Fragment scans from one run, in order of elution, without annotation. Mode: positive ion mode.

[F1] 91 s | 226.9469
95.046 <4%> 102.089 <9%> 105.057 <21%> 108.078 <5%> 109.987 <7%> 138.055 <22%> 139.058 <23%> 140.143 <7%> 141.147 <5%> 152.106 <15%> 158.964 <100%> 159.967 <12%> 165.163 <10%> 180.099 <14%> 200.140 <6%>

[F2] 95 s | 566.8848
126.053 <1%> 156.002 <11%> 158.964 <47%> 159.969 <1%> 163.042 <2%> 177.985 <6%> 199.104 <1%> 219.082 <1%> 223.989 <5%> 226.951 <100%> 227.955 <3%> 236.034 <5%> 245.972 <5%> 291.977 <6%> 294.940 <3%> 304.128 <1%> 311.002 <2%> 313.958 <2%> 362.926 <8%> 381.948 <4%> 430.915 <2%> 502.231 <2%>

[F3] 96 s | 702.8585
156.003 <4%> 158.964 <26%> 163.034 <4%> 175.032 <4%> 204.059 <4%> 223.991 <6%> 226.952 <100%> 227.958 <4%> 236.033 <13%> 245.972 <3%> 291.980 <17%> 294.934 <4%> 304.022 <4%> 310.999 <3%> 313.961 <4%> 362.928 <20%> 381.950 <3%> 427.952 <4%> 430.915 <7%> 497.222 <3%> 502.240 <4%> 620.294 <3%>

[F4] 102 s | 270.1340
107.059 <11%> 135.055 <1%> 135.091 <24%> 136.095 <2%> 150.078 <1%> 163.087 <100%> 164.090 <9%> 183.095 <1%> 211.091 <2%> 222.135 <2%> 253.112 <2%> 270.137 <4%>

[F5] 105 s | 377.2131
112.036 <10%> 112.089 <8%> 113.083 <8%> 118.087 <10%> 120.062 <8%> 120.081 <15%> 128.106 <9%> 129.100 <10%> 136.061 <39%> 158.099 <10%> 158.978 <10%> 164.996 <34%> 193.135 <9%> 197.130 <10%> 230.112 <10%> 231.143 <8%> 236.035 <28%> 238.023 <9%> 256.023 <11%> 258.159 <8%> 303.100 <16%> 377.215 <100%>

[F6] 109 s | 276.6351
98.059 <6%> 105.032 <5%> 115.052 <7%> 120.081 <12%> 129.101 <6%> 138.067 <5%> 140.071 <5%> 158.979 <5%> 160.080 <9%> 164.091 <7%> 178.079 <6%> 190.078 <5%> 191.085 <72%> 192.093 <82%> 197.127 <5%> 202.077 <13%> 203.085 <23%> 204.095 <13%> 205.101 <13%> 219.080 <5%> 220.089 <100%> 235.113 <6%>

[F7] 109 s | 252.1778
97.074 <11%> 118.971 <4%> 120.081 <8%> 124.087 <4%> 129.102 <4%> 135.092 <6%> 136.065 <4%> 139.098 <13%> 148.109 <6%> 149.070 <8%> 150.077 <5%> 151.088 <5%> 163.087 <21%> 163.123 <6%> 164.094 <18%> 165.102 <5%> 165.139 <5%> 177.103 <5%> 193.133 <100%> 194.136 <12%> 207.161 <7%> 252.182 <11%>

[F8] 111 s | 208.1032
95.057 <18%> 96.043 <24%> 98.059 <30%> 103.053 <34%> 110.062 <21%> 114.090 <25%> 120.079 <29%> 121.026 <100%> 121.077 <18%> 127.052 <20%> 135.089 <28%> 136.064 <18%> 138.055 <29%> 138.126 <70%> 149.108 <24%> 151.086 <22%> 154.074 <80%> 158.983 <21%> 164.071 <22%> 183.149 <38%> 203.084 <40%> 205.100 <18%>

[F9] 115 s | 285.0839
112.085 <8%> 114.092 <7%> 115.055 <9%> 120.079 <12%> 131.049 <9%> 160.079 <16%> 169.008 <16%> 189.070 <8%> 190.079 <7%> 191.086 <77%> 192.093 <100%> 193.097 <32%> 202.078 <16%> 203.085 <37%> 204.091 <15%> 205.101 <20%> 219.082 <9%> 220.089 <97%> 221.090 <21%> 231.080 <7%> 235.113 <10%> 265.016 <8%>

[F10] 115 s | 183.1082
95.031 <4%> 95.049 <5%> 97.968 <20%> 101.003 <5%> 102.006 <5%> 103.053 <18%> 106.062 <5%> 108.043 <9%> 108.064 <4%> 115.055 <5%> 117.069 <12%> 120.080 <58%> 122.058 <8%> 122.096 <100%> 122.116 <5%> 123.097 <10%> 124.039 <11%> 126.974 <4%> 128.937 <8%> 147.090 <6%> 148.076 <5%> 165.110 <4%>

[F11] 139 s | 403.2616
98.083 <12%> 99.090 <72%> 100.074 <24%> 100.094 <5%> 124.086 <7%> 125.107 <7%> 128.106 <59%> 141.112 <10%> 142.097 <19%> 153.102 <16%> 156.101 <42%> 170.129 <24%> 195.124 <19%> 212.151 <4%> 213.135 <5%> 227.139 <10%> 325.224 <27%> 367.245 <53%> 368.248 <9%> 385.256 <100%> 386.259 <21%> 403.267 <16%>

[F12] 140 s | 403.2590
97.075 <5%> 98.083 <10%> 99.091 <61%> 100.074 <24%> 124.086 <6%> 125.107 <4%> 128.106 <48%> 141.114 <7%> 142.097 <21%> 153.101 <15%> 156.101 <44%> 157.104 <4%> 170.129 <25%> 195.124 <15%> 213.134 <5%> 227.139 <8%> 325.223 <30%> 326.227 <6%> 367.245 <53%> 368.248 <10%> 385.256 <100%> 386.259 <21%>

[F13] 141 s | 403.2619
97.075 <4%> 98.082 <10%> 99.090 <62%> 100.075 <21%> 124.086 <5%> 125.106 <7%> 128.106 <52%> 129.109 <5%> 141.112 <8%> 142.097 <20%> 153.101 <17%> 156.101 <41%> 170.129 <26%> 195.124 <19%> 213.134 <5%> 227.139 <8%> 325.224 <28%> 367.245 <53%> 368.249 <11%> 385.255 <100%> 386.259 <21%> 403.267 <13%>

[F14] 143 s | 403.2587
97.075 <4%> 98.083 <9%> 99.090 <53%> 100.074 <26%> 124.086 <5%> 125.107 <6%> 128.106 <48%> 141.112 <10%> 142.097 <18%> 153.101 <17%> 156.101 <40%> 170.129 <27%> 195.124 <11%> 212.149 <4%> 213.135 <6%> 227.139 <7%> 325.224 <29%> 326.227 <5%> 367.245 <49%> 368.249 <8%> 385.256 <100%> 386.259 <16%>

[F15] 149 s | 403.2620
97.075 <4%> 98.082 <12%> 99.090 <56%> 100.074 <26%> 100.093 <4%> 124.087 <4%> 125.107 <7%> 128.106 <52%> 141.113 <7%> 142.097 <17%> 153.101 <19%> 156.101 <42%> 170.129 <30%> 195.124 <16%> 227.139 <11%> 325.223 <29%> 326.225 <5%> 367.246 <50%> 368.249 <12%> 385.256 <100%> 386.259 <19%> 403.267 <14%>

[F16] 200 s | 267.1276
95.047 <1%> 97.966 <2%> 99.089 <1%> 103.053 <3%> 104.051 <2%> 105.068 <2%> 107.048 <100%> 108.051 <11%> 110.069 <2%> 112.036 <4%> 120.081 <2%> 122.026 <5%> 130.066 <1%> 131.049 <2%> 134.027 <11%> 149.061 <2%> 167.070 <1%> 167.093 <2%> 196.095 <5%> 205.102 <1%> 220.088 <1%> 267.131 <8%>

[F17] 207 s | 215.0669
98.058 <48%> 103.053 <24%> 105.069 <25%> 112.007 <32%> 114.090 <70%> 115.059 <25%> 118.064 <31%> 120.079 <24%> 120.992 <23%> 130.064 <24%> 132.941 <34%> 134.956 <30%> 136.076 <23%> 142.064 <27%> 153.064 <35%> 153.101 <28%> 154.072 <29%> 183.149 <31%> 191.086 <100%> 192.090 <31%> 211.145 <50%> 215.070 <23%>

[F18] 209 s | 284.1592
99.090 <7%> 100.074 <7%> 107.060 <9%> 120.080 <7%> 128.106 <12%> 134.027 <15%> 135.055 <7%> 147.090 <5%> 149.107 <25%> 177.102 <100%> 178.107 <10%> 191.085 <57%> 192.093 <84%> 193.095 <17%> 202.078 <12%> 203.085 <26%> 204.091 <12%> 205.100 <11%> 220.088 <68%> 221.092 <18%> 235.111 <7%> 236.150 <7%>

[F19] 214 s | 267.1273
97.989 <9%> 100.075 <7%> 107.048 <100%> 110.070 <37%> 112.036 <26%> 120.079 <6%> 126.103 <7%> 128.108 <11%> 129.072 <6%> 130.017 <6%> 134.026 <88%> 134.955 <6%> 135.031 <6%> 135.090 <8%> 136.021 <7%> 152.070 <7%> 175.071 <6%> 177.100 <15%> 192.095 <7%> 196.095 <40%> 196.122 <7%> 211.079 <6%>

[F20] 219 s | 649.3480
101.070 <3%> 133.060 <7%> 199.144 <4%> 227.140 <22%> 298.177 <12%> 338.168 <3%> 403.267 <3%> 525.278 <4%> 527.777 <5%> 574.812 <6%> 610.835 <3%> 618.846 <16%> 619.345 <11%> 619.847 <3%> 632.327 <9%> 640.839 <100%> 641.342 <61%> 641.842 <28%> 642.345 <8%> 642.846 <3%> 645.338 <3%> 649.354 <27%>

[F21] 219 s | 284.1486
95.059 <3%> 96.080 <2%> 107.059 <14%> 115.054 <2%> 135.054 <7%> 149.107 <22%> 177.102 <100%> 177.130 <2%> 178.106 <13%> 190.077 <2%> 191.086 <20%> 192.093 <31%> 193.096 <7%> 202.078 <8%> 203.085 <10%> 204.091 <4%> 205.101 <4%> 219.081 <4%> 220.089 <29%> 221.093 <6%> 225.106 <3%> 267.127 <4%>

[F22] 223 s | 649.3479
101.070 <4%> 133.060 <6%> 199.145 <4%> 200.102 <3%> 227.139 <18%> 298.176 <11%> 489.761 <4%> 525.278 <3%> 527.772 <3%> 574.813 <4%> 575.316 <3%> 610.332 <5%> 618.844 <15%> 619.344 <13%> 619.847 <5%> 632.327 <6%> 632.824 <3%> 640.840 <100%> 641.339 <73%> 641.840 <25%> 642.340 <8%> 649.352 <23%>

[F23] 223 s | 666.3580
101.070 <4%> 133.060 <8%> 199.145 <5%> 200.102 <4%> 227.139 <18%> 232.129 <3%> 298.176 <11%> 426.236 <5%> 506.766 <3%> 591.822 <4%> 592.323 <3%> 627.335 <3%> 635.853 <16%> 636.356 <14%> 636.856 <5%> 649.337 <6%> 649.841 <5%> 657.849 <100%> 658.351 <64%> 658.852 <23%> 659.354 <7%> 666.361 <25%>

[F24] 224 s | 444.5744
100.075 <49%> 133.060 <53%> 135.091 <34%> 143.118 <19%> 156.102 <15%> 171.115 <16%> 199.144 <38%> 200.103 <34%> 227.139 <100%> 298.176 <32%> 364.195 <18%> 367.244 <46%> 377.183 <39%> 396.883 <69%> 397.215 <22%> 421.761 <42%> 422.259 <25%> 429.905 <22%> 432.898 <75%> 433.233 <53%> 438.904 <74%> 439.235 <39%>

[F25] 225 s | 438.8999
120.079 <15%> 122.080 <13%> 128.106 <31%> 129.102 <24%> 156.101 <45%> 199.144 <22%> 227.137 <24%> 245.152 <21%> 267.131 <31%> 319.703 <13%> 347.237 <19%> 361.110 <40%> 362.111 <15%> 414.753 <21%> 421.761 <100%> 422.262 <26%> 428.223 <16%> 430.893 <18%> 432.246 <15%> 435.228 <16%> 437.210 <18%> 437.250 <24%>

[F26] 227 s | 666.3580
101.070 <5%> 133.060 <5%> 199.144 <4%> 200.102 <4%> 227.139 <24%> 228.142 <3%> 298.176 <13%> 426.234 <4%> 506.766 <3%> 542.286 <4%> 577.823 <3%> 591.825 <3%> 635.854 <15%> 636.354 <10%> 636.856 <5%> 649.338 <8%> 649.837 <6%> 657.849 <100%> 658.350 <70%> 658.852 <30%> 659.352 <10%> 666.362 <26%>

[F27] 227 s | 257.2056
98.058 <3%> 100.075 <4%> 112.085 <3%> 114.090 <100%> 115.093 <7%> 120.080 <3%> 126.101 <3%> 129.101 <4%> 130.064 <8%> 132.044 <7%> 142.085 <16%> 150.075 <2%> 151.085 <4%> 152.089 <2%> 157.075 <4%> 158.061 <6%> 185.165 <3%> 188.176 <7%> 193.132 <3%> 194.136 <14%> 195.140 <3%> 213.159 <4%>

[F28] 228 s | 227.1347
97.075 <24%> 103.052 <20%> 105.044 <26%> 105.068 <25%> 109.076 <18%> 114.091 <39%> 115.053 <42%> 122.097 <48%> 124.037 <35%> 125.070 <23%> 128.070 <57%> 130.065 <27%> 132.077 <19%> 135.088 <17%> 143.072 <61%> 158.059 <22%> 158.096 <100%> 167.079 <25%> 168.079 <45%> 181.098 <34%> 183.092 <19%> 202.078 <20%>

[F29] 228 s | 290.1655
95.059 <41%> 104.051 <90%> 112.087 <52%> 115.052 <43%> 120.078 <46%> 124.086 <31%> 128.107 <40%> 133.031 <40%> 134.026 <50%> 136.075 <37%> 140.082 <38%> 140.106 <44%> 157.106 <37%> 161.108 <48%> 162.096 <36%> 164.107 <32%> 170.097 <41%> 175.084 <42%> 175.118 <32%> 193.134 <83%> 211.144 <100%> 216.104 <39%>

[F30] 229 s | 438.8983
120.079 <14%> 133.062 <14%> 147.113 <7%> 156.101 <15%> 199.143 <9%> 213.086 <13%> 227.139 <10%> 267.131 <100%> 268.134 <21%> 364.192 <7%> 367.245 <8%> 406.239 <7%> 421.761 <53%> 422.265 <15%> 432.900 <8%> 434.888 <11%> 435.183 <9%> 435.231 <26%> 436.188 <9%> 436.220 <8%> 437.206 <11%> 437.239 <7%>

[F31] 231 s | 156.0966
95.058 <13%> 96.041 <10%> 97.994 <13%> 98.061 <16%> 98.094 <12%> 103.053 <100%> 104.011 <15%> 104.055 <12%> 105.043 <24%> 106.988 <12%> 108.078 <24%> 109.076 <11%> 114.109 <10%> 115.051 <29%> 116.974 <31%> 117.055 <26%> 127.054 <14%> 128.060 <16%> 135.089 <13%> 143.073 <26%> 144.075 <11%> 146.074 <11%>

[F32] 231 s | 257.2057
112.085 <4%> 114.090 <100%> 115.092 <5%> 120.080 <3%> 126.101 <5%> 128.105 <6%> 130.064 <5%> 132.044 <4%> 142.086 <55%> 143.090 <3%> 157.076 <3%> 158.060 <4%> 165.098 <5%> 175.087 <4%> 185.164 <10%> 188.175 <14%> 193.134 <5%> 194.136 <27%> 195.140 <6%> 213.159 <26%> 214.162 <4%> 253.184 <10%>

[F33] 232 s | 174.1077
97.993 <10%> 98.095 <38%> 101.002 <20%> 103.054 <25%> 105.069 <13%> 111.096 <9%> 115.054 <33%> 116.004 <9%> 117.067 <12%> 123.091 <11%> 125.006 <9%> 128.060 <50%> 128.106 <94%> 129.069 <14%> 129.111 <10%> 130.063 <11%> 132.041 <12%> 132.101 <100%> 133.104 <11%> 134.976 <8%> 142.048 <8%> 155.061 <27%>

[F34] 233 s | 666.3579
133.058 <5%> 199.143 <5%> 227.140 <24%> 298.175 <8%> 407.225 <4%> 445.234 <4%> 591.825 <5%> 627.345 <6%> 635.851 <16%> 636.355 <12%> 636.860 <5%> 649.336 <9%> 649.835 <10%> 657.850 <100%> 658.350 <85%> 658.417 <4%> 658.852 <33%> 659.351 <12%> 659.849 <5%> 660.305 <5%> 663.289 <7%> 666.364 <29%>

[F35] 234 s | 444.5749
116.070 <16%> 128.107 <16%> 133.059 <17%> 156.101 <21%> 227.140 <20%> 274.163 <17%> 287.019 <27%> 367.246 <16%> 371.175 <19%> 380.215 <12%> 421.760 <100%> 422.264 <71%> 422.765 <15%> 426.214 <11%> 432.900 <15%> 433.232 <11%> 435.235 <46%> 435.895 <15%> 440.212 <27%> 441.210 <11%> 442.114 <20%> 442.154 <12%>

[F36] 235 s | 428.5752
128.106 <26%> 129.108 <12%> 133.061 <13%> 134.026 <17%> 136.042 <48%> 138.039 <13%> 156.101 <48%> 157.105 <13%> 185.164 <20%> 213.159 <12%> 257.210 <47%> 257.712 <22%> 292.138 <15%> 331.133 <15%> 341.150 <12%> 389.171 <23%> 407.177 <17%> 413.287 <14%> 422.902 <100%> 423.236 <73%> 425.159 <15%> 425.190 <26%>

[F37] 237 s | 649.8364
101.070 <4%> 133.060 <8%> 199.144 <6%> 200.103 <5%> 227.139 <29%> 298.176 <15%> 490.251 <4%> 525.770 <4%> 528.265 <7%> 528.767 <4%> 575.304 <6%> 575.806 <5%> 619.337 <22%> 619.838 <14%> 620.342 <5%> 632.818 <6%> 640.839 <11%> 641.331 <100%> 641.833 <62%> 642.334 <24%> 642.836 <5%> 649.844 <37%>

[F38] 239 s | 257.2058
112.088 <8%> 114.090 <100%> 120.079 <9%> 128.106 <32%> 128.142 <4%> 132.100 <17%> 134.956 <11%> 138.066 <8%> 142.086 <53%> 143.089 <5%> 146.061 <5%> 156.102 <5%> 174.112 <7%> 175.087 <5%> 185.164 <12%> 188.176 <25%> 189.134 <5%> 193.095 <7%> 194.098 <6%> 194.135 <7%> 213.160 <29%> 235.144 <5%>

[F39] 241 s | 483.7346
98.059 <18%> 102.053 <18%> 110.070 <29%> 126.054 <29%> 128.106 <18%> 136.076 <63%> 137.078 <16%> 169.097 <14%> 183.149 <100%> 195.112 <56%> 211.145 <25%> 220.106 <15%> 233.128 <23%> 236.150 <28%> 237.133 <41%> 261.124 <31%> 279.135 <23%> 285.118 <26%> 297.139 <29%> 376.187 <28%> 402.205 <19%> 480.290 <44%>

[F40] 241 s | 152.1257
95.048 <6%> 95.074 <5%> 96.042 <9%> 102.046 <7%> 103.053 <68%> 104.057 <15%> 105.046 <6%> 105.067 <7%> 106.065 <13%> 107.072 <5%> 108.080 <11%> 113.963 <8%> 117.069 <6%> 120.043 <100%> 121.047 <5%> 131.048 <11%> 132.052 <6%> 133.053 <18%> 134.059 <7%> 135.061 <7%> 137.046 <65%> 138.049 <13%>

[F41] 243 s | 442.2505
122.027 <5%> 128.107 <17%> 129.102 <4%> 133.061 <9%> 134.027 <5%> 153.999 <6%> 156.101 <7%> 183.149 <5%> 185.093 <5%> 211.145 <6%> 213.085 <6%> 287.018 <13%> 305.687 <6%> 319.686 <5%> 377.201 <5%> 377.698 <4%> 385.712 <100%> 386.213 <42%> 386.714 <12%> 421.256 <9%> 439.263 <6%> 442.254 <67%>

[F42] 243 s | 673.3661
101.070 <6%> 133.060 <5%> 199.145 <3%> 227.140 <14%> 241.155 <12%> 298.176 <8%> 299.176 <4%> 312.192 <9%> 440.252 <3%> 598.832 <4%> 599.331 <3%> 642.861 <18%> 643.364 <12%> 643.864 <5%> 656.345 <5%> 656.844 <5%> 657.347 <4%> 664.857 <100%> 665.359 <80%> 665.861 <30%> 666.362 <9%> 673.370 <32%>

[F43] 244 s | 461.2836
99.090 <5%> 104.052 <18%> 107.048 <17%> 112.085 <6%> 128.106 <41%> 129.102 <5%> 132.065 <8%> 148.075 <18%> 156.101 <40%> 177.102 <100%> 178.105 <11%> 189.102 <6%> 201.103 <8%> 212.059 <7%> 227.139 <17%> 230.070 <5%> 248.139 <12%> 385.226 <6%> 403.234 <20%> 427.248 <10%> 445.259 <17%> 461.287 <26%>

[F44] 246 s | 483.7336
98.060 <9%> 120.079 <9%> 126.055 <8%> 128.106 <7%> 129.100 <9%> 132.100 <6%> 136.075 <11%> 156.076 <6%> 183.148 <13%> 195.112 <8%> 211.144 <9%> 225.121 <5%> 245.113 <100%> 246.114 <10%> 254.139 <5%> 279.136 <18%> 286.204 <6%> 310.180 <9%> 313.120 <6%> 376.186 <17%> 395.240 <18%> 396.243 <5%>

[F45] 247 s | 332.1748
98.059 <28%> 105.068 <71%> 107.047 <26%> 110.071 <44%> 114.052 <29%> 120.080 <76%> 128.106 <51%> 129.069 <100%> 129.102 <45%> 133.030 <25%> 133.064 <29%> 134.026 <77%> 136.061 <62%> 138.064 <48%> 139.111 <38%> 149.982 <25%> 156.139 <34%> 166.085 <25%> 175.086 <25%> 212.057 <21%> 229.155 <42%> 249.104 <26%>

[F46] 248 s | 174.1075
97.997 <2%> 103.052 <2%> 105.045 <2%> 105.068 <3%> 107.061 <1%> 110.013 <2%> 115.054 <6%> 116.053 <2%> 117.068 <7%> 118.064 <2%> 120.078 <1%> 127.053 <2%> 128.061 <20%> 128.106 <18%> 129.052 <2%> 129.069 <9%> 129.109 <2%> 130.066 <2%> 132.101 <100%> 133.065 <4%> 133.105 <6%> 170.047 <2%>

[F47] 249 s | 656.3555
101.070 <2%> 133.060 <5%> 200.103 <2%> 227.139 <10%> 241.154 <8%> 298.176 <4%> 312.192 <3%> 525.277 <2%> 527.773 <2%> 581.820 <4%> 582.323 <3%> 617.338 <3%> 625.852 <16%> 626.352 <12%> 626.854 <4%> 639.334 <6%> 639.836 <4%> 647.846 <100%> 648.347 <74%> 648.848 <27%> 649.348 <8%> 656.359 <30%>

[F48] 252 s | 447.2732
99.090 <29%> 104.052 <46%> 106.065 <9%> 120.080 <18%> 128.107 <16%> 196.094 <9%> 230.131 <11%> 263.097 <11%> 272.093 <12%> 277.156 <17%> 333.220 <18%> 337.720 <9%> 365.229 <69%> 365.732 <17%> 369.187 <20%> 371.176 <34%> 385.226 <20%> 386.913 <9%> 427.247 <32%> 428.250 <22%> 445.259 <100%> 445.305 <10%>

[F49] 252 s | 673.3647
199.109 <26%> 245.113 <57%> 293.103 <23%> 328.150 <100%> 331.167 <21%> 371.193 <27%> 441.234 <29%> 442.155 <20%> 442.239 <24%> 492.298 <25%> 540.306 <27%> 660.821 <22%> 661.843 <26%> 664.857 <92%> 665.356 <76%> 665.856 <57%> 666.354 <49%> 667.304 <27%> 667.824 <23%> 669.354 <26%> 670.316 <26%> 671.395 <24%>

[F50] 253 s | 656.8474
101.070 <4%> 133.060 <8%> 200.102 <4%> 213.159 <3%> 227.139 <12%> 241.155 <15%> 298.176 <7%> 312.192 <7%> 528.266 <4%> 582.314 <6%> 617.834 <3%> 625.851 <5%> 626.344 <19%> 626.847 <12%> 627.347 <5%> 639.830 <5%> 647.846 <28%> 648.340 <100%> 648.841 <60%> 649.342 <22%> 649.844 <7%> 656.852 <36%>

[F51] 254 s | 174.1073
100.073 <11%> 101.003 <5%> 104.999 <4%> 105.071 <7%> 108.050 <4%> 115.021 <3%> 115.054 <17%> 116.006 <4%> 116.059 <5%> 117.068 <8%> 119.928 <4%> 124.043 <4%> 127.053 <6%> 128.061 <23%> 128.106 <19%> 129.068 <15%> 129.111 <4%> 132.101 <100%> 133.100 <5%> 137.105 <4%> 144.080 <4%> 157.066 <10%>

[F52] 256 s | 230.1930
98.058 <18%> 98.976 <20%> 100.038 <100%> 101.022 <67%> 103.053 <17%> 105.072 <17%> 110.069 <18%> 125.027 <21%> 125.069 <31%> 125.108 <17%> 130.064 <18%> 134.978 <16%> 135.041 <17%> 143.037 <17%> 143.062 <29%> 143.083 <20%> 155.060 <22%> 167.036 <18%> 173.043 <33%> 176.987 <21%> 181.097 <17%> 187.086 <16%>

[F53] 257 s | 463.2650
99.091 <48%> 100.074 <17%> 104.052 <100%> 114.054 <6%> 128.106 <40%> 136.075 <6%> 141.112 <9%> 142.096 <19%> 148.075 <8%> 156.101 <16%> 177.102 <18%> 185.109 <6%> 230.132 <20%> 255.128 <8%> 385.227 <18%> 427.248 <42%> 428.253 <8%> 445.259 <91%> 446.261 <23%> 447.257 <7%> 461.254 <11%> 463.268 <33%>

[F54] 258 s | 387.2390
112.086 <2%> 115.086 <1%> 126.102 <4%> 158.060 <2%> 175.087 <12%> 176.090 <1%> 204.066 <6%> 221.092 <6%> 230.165 <4%> 239.186 <2%> 253.166 <2%> 256.214 <2%> 263.203 <2%> 284.208 <2%> 286.206 <41%> 286.708 <12%> 287.210 <2%> 301.235 <2%> 357.718 <1%> 370.217 <2%> 378.729 <2%> 387.243 <100%>

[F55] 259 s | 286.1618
121.075 <44%> 122.060 <1%> 122.078 <4%> 130.064 <1%> 149.070 <100%> 149.108 <1%> 150.074 <8%> 151.077 <1%> 199.122 <2%> 227.117 <30%> 228.121 <5%> 269.140 <3%> 286.166 <7%>

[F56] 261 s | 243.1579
103.052 <23%> 112.086 <56%> 115.086 <24%> 120.080 <43%> 126.103 <56%> 128.115 <21%> 129.101 <30%> 130.065 <100%> 146.060 <38%> 158.060 <49%> 159.091 <64%> 162.973 <30%> 166.994 <29%> 170.061 <33%> 175.087 <47%> 175.120 <22%> 188.071 <80%> 228.822 <24%> 239.178 <20%> 240.099 <25%> 241.152 <33%> 243.162 <36%>

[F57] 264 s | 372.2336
112.085 <2%> 115.085 <1%> 126.102 <3%> 140.081 <1%> 146.060 <1%> 159.092 <5%> 188.070 <6%> 205.097 <3%> 221.158 <1%> 230.165 <3%> 239.186 <1%> 253.166 <1%> 256.211 <2%> 279.198 <33%> 279.699 <9%> 280.201 <2%> 284.208 <2%> 301.234 <1%> 342.713 <2%> 355.211 <1%> 363.724 <2%> 372.238 <100%>

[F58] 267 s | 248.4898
112.086 <37%> 115.085 <34%> 118.064 <13%> 126.102 <53%> 130.064 <97%> 131.068 <12%> 132.080 <23%> 142.064 <12%> 144.080 <12%> 146.059 <43%> 159.091 <71%> 170.060 <44%> 188.070 <100%> 188.151 <28%> 189.073 <12%> 211.154 <10%> 214.153 <10%> 221.159 <21%> 225.170 <12%> 233.159 <70%> 239.186 <11%> 242.198 <14%>

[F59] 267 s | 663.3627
101.070 <3%> 133.060 <4%> 213.159 <4%> 241.155 <16%> 255.170 <7%> 302.136 <3%> 312.192 <10%> 326.205 <4%> 588.830 <3%> 624.348 <3%> 632.860 <17%> 633.358 <13%> 633.860 <6%> 634.356 <3%> 646.340 <5%> 646.844 <4%> 654.854 <100%> 655.353 <80%> 655.852 <32%> 656.354 <12%> 656.858 <3%> 663.368 <34%>

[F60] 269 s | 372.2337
112.086 <2%> 115.086 <1%> 126.102 <3%> 159.092 <5%> 188.070 <6%> 189.074 <1%> 205.097 <2%> 214.151 <1%> 223.157 <3%> 225.171 <2%> 239.150 <1%> 242.197 <1%> 256.194 <1%> 270.193 <2%> 279.198 <32%> 279.699 <9%> 280.201 <1%> 287.219 <1%> 342.714 <2%> 355.210 <1%> 363.724 <2%> 372.237 <100%>

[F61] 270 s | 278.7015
103.053 <4%> 114.092 <6%> 118.067 <9%> 120.080 <13%> 131.049 <36%> 147.112 <4%> 159.090 <5%> 188.070 <4%> 191.086 <6%> 192.093 <35%> 193.097 <7%> 197.129 <6%> 201.063 <4%> 203.086 <14%> 204.094 <5%> 205.100 <16%> 206.104 <4%> 220.089 <100%> 221.091 <16%> 235.112 <13%> 236.123 <4%> 258.165 <4%>

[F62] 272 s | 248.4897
112.086 <37%> 115.086 <25%> 118.064 <12%> 126.102 <13%> 130.064 <100%> 131.069 <10%> 132.080 <20%> 142.064 <11%> 144.080 <9%> 146.060 <31%> 149.980 <10%> 157.108 <16%> 159.092 <59%> 167.007 <15%> 170.060 <37%> 174.135 <12%> 183.149 <10%> 188.071 <76%> 214.152 <17%> 225.171 <20%> 233.159 <44%> 242.197 <15%>

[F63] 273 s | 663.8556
101.069 <14%> 241.154 <13%> 255.170 <13%> 286.206 <8%> 372.237 <34%> 372.739 <16%> 379.245 <78%> 379.748 <40%> 380.248 <12%> 393.736 <8%> 398.123 <11%> 497.767 <8%> 589.325 <9%> 632.332 <9%> 632.857 <10%> 633.353 <18%> 633.856 <24%> 654.857 <32%> 655.348 <100%> 655.851 <57%> 656.349 <30%> 663.863 <39%>

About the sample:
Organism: Photorhabdus or Xenorhabdus
Mass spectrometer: impact
Preparation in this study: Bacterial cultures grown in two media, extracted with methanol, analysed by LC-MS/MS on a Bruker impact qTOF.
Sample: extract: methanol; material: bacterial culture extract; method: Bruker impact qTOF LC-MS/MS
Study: PhotoXeno Thai screen
